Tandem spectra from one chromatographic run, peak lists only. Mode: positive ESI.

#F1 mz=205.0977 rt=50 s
strong (>30%): 115.0551 118.0642 132.0802 143.0730 144.0786 146.0605
medium (5-30%): 117.0560 119.0688 130.0639 133.0872 142.0648 147.0613 170.0581 188.0688

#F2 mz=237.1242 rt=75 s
strong (>30%): 120.0800
medium (5-30%): 103.0562 121.0829 184.8852 193.0691
weak (<5%): 98.9750 115.0573 137.0520 147.1060 155.0463 157.1083 234.9502

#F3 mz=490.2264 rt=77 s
strong (>30%): 490.2274
medium (5-30%): 127.1072 155.0792 201.1239 225.1295 227.1265 230.1703 242.1836 279.1794 308.1493 310.1537 320.9493 326.1655 373.0558

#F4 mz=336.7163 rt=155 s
strong (>30%): 120.0811
medium (5-30%): 104.0504 110.0686 116.0697 129.1033 144.1028 147.1128 157.1297 159.0936 185.1302 194.0874 203.9382 219.1477 258.1443

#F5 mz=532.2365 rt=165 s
strong (>30%): 308.1473 532.2354
medium (5-30%): 309.1541 326.1570 327.1575
weak (<5%): 110.0709 191.0734 215.1367 231.1033 243.1324 269.1265 316.1979 472.2211

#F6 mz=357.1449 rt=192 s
strong (>30%): 357.1447
medium (5-30%): 227.0821 283.0702 339.1340
weak (<5%): 110.0700 120.0784 157.1044 215.0879 220.1348 228.0857 237.0692 301.1175 309.1276 340.1371

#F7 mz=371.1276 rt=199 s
strong (>30%): 148.0755 166.0865
medium (5-30%): 120.0788 167.0884 228.0313
weak (<5%): 121.0825 149.0789 200.0365 229.0404

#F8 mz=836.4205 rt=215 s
strong (>30%): 169.1334 185.1636 197.1261 730.3439 730.8428 731.3478
medium (5-30%): 120.0793 170.1337 180.1020 213.1616 326.1649 447.2318 455.2195 594.3074

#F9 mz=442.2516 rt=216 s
strong (>30%): 86.0966 116.0714 200.1275 228.1232
medium (5-30%): 120.0816 136.0757 182.1172 201.1313 215.1389 236.0568 272.0810 343.1298 361.1405 379.1699

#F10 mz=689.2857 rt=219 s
strong (>30%): 343.1653 344.1726 591.3179 689.2813
medium (5-30%): 212.1021 345.1746 440.2196 466.2327 468.2506 469.2607 470.2578 564.2101 565.2958 592.3251

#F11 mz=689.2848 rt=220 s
strong (>30%): 344.1720 689.2836
medium (5-30%): 120.0814 303.1663 343.1623 345.1845 440.2241 464.2145 469.2505 482.1902 564.2020 565.2932 591.3248 622.0397

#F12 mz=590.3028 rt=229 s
strong (>30%): 213.1233
medium (5-30%): 120.0825 155.1187 180.0995 185.1294 201.1223 203.1206 214.1229 217.1347 231.1159 245.1257 246.1330 328.1653 342.1958

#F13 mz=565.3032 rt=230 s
strong (>30%): 343.1642 344.1726 565.2999
medium (5-30%): 120.0814 136.0750 213.1191 215.1386 285.1579 311.0781 345.1753 439.2111 441.2257 442.2285 468.2471

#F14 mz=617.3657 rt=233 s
strong (>30%): 177.1005 187.1082 205.0972 217.1341 318.1804 540.0052
medium (5-30%): 120.0813 206.0995 233.1642 245.1273 261.1594 263.1409 319.1835 477.9937

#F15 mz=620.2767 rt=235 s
strong (>30%): 393.9704 477.9883 540.0056 558.0151
medium (5-30%): 217.1328 331.9551 351.9603 353.9528 373.9637 413.9772 415.9732 455.9873 475.9944 541.0070

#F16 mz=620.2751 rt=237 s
strong (>30%): 477.9892 540.0067 558.0182
medium (5-30%): 217.1334 331.9568 351.9586 353.9569 393.9716 413.9779 415.9729 455.9892 457.9843 475.9937 541.0089

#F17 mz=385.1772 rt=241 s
strong (>30%): 385.1781
medium (5-30%): 255.1136 265.0944 271.2191 301.1196 311.0986
weak (<5%): 195.1358 201.0877 213.0947 250.9598 255.1682 301.1520 320.1723 367.1843

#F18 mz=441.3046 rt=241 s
strong (>30%): 215.1401
medium (5-30%): 86.0958 199.1825 203.0574 216.1425 217.0774 227.1769 238.1720 265.1068 295.1718 349.2128 353.2415 371.2602 378.2740

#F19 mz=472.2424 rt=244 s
strong (>30%): 180.1017 183.1021
medium (5-30%): 133.0273 134.0980 146.1178 159.0711 182.0959 184.1065 303.1698 345.1490 347.1678
weak (<5%): 175.1235 181.1020 249.0996

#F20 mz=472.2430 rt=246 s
strong (>30%): 180.1016
medium (5-30%): 168.0645 181.1048 182.0956 183.1026 303.1677 347.1599 348.1639
weak (<5%): 184.1051 304.1699

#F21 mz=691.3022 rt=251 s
strong (>30%): 180.1014 399.1229 470.2628
medium (5-30%): 181.1046 275.1367 301.1528 345.1796 400.1236 401.1306 471.2716 622.0309
weak (<5%): 159.0901 215.1387 472.2865

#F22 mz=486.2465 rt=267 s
strong (>30%): 197.1176 331.1639 359.1600
medium (5-30%): 152.0730 196.1104 198.1190 209.1300 271.1424 299.1404 341.1464 351.2285 360.1611 369.2428 370.2505

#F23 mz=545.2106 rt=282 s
strong (>30%): 393.2067 411.2207 429.2305 430.2350 447.2414 509.1842 527.1954 528.2032 545.2095
medium (5-30%): 412.2192 429.3007 430.2987 448.2447 465.2552

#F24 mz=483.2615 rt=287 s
strong (>30%): 429.2319 447.2410 465.2531 483.2635
medium (5-30%): 171.1153 196.1132 197.1187 393.2052 411.2195 412.2843 429.3060 430.2475 448.2430 466.2561

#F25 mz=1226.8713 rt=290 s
strong (>30%): 355.2629 373.2735
medium (5-30%): 337.2537 356.2665 374.2773 391.2845
weak (<5%): 375.2801 392.2874 409.2954 817.5795

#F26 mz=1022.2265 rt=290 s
strong (>30%): 355.2618 373.2747
medium (5-30%): 337.2516 356.2657 374.2757 391.2788
weak (<5%): 261.1829 319.2445 371.2607 375.2793 392.2914 817.5815

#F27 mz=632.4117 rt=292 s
strong (>30%): 355.2634 373.2743 447.2411 465.2515 632.4131
medium (5-30%): 337.2515 356.2660 411.2211 429.2331 445.2220 448.2449 463.2353 481.2450 483.2607

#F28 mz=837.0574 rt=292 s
strong (>30%): 355.2619 373.2728 429.2610 431.2764
medium (5-30%): 353.2467 354.2497 356.2665 374.2762 430.2650 432.2797 447.2700 448.2741 632.4114 632.9125

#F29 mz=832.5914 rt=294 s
strong (>30%): 353.2472 355.2620 371.2572 373.2733 389.2680 429.2613
medium (5-30%): 271.1699 335.2373 354.2505 372.2612 390.2715 407.2791 424.3059 447.2719

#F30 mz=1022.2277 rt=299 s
strong (>30%): 355.2627 373.2733 391.2842
medium (5-30%): 337.2522 356.2667 374.2771 392.2874 817.5802
weak (<5%): 357.2689 375.2801

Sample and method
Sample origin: Mus musculus
MS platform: impact
Sample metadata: health: healthy; method: C18 RP-UHPLC, Bruker Maxis Impact, positive ESI; material: caecum tissue; extract: methanol-water (1:1)
Data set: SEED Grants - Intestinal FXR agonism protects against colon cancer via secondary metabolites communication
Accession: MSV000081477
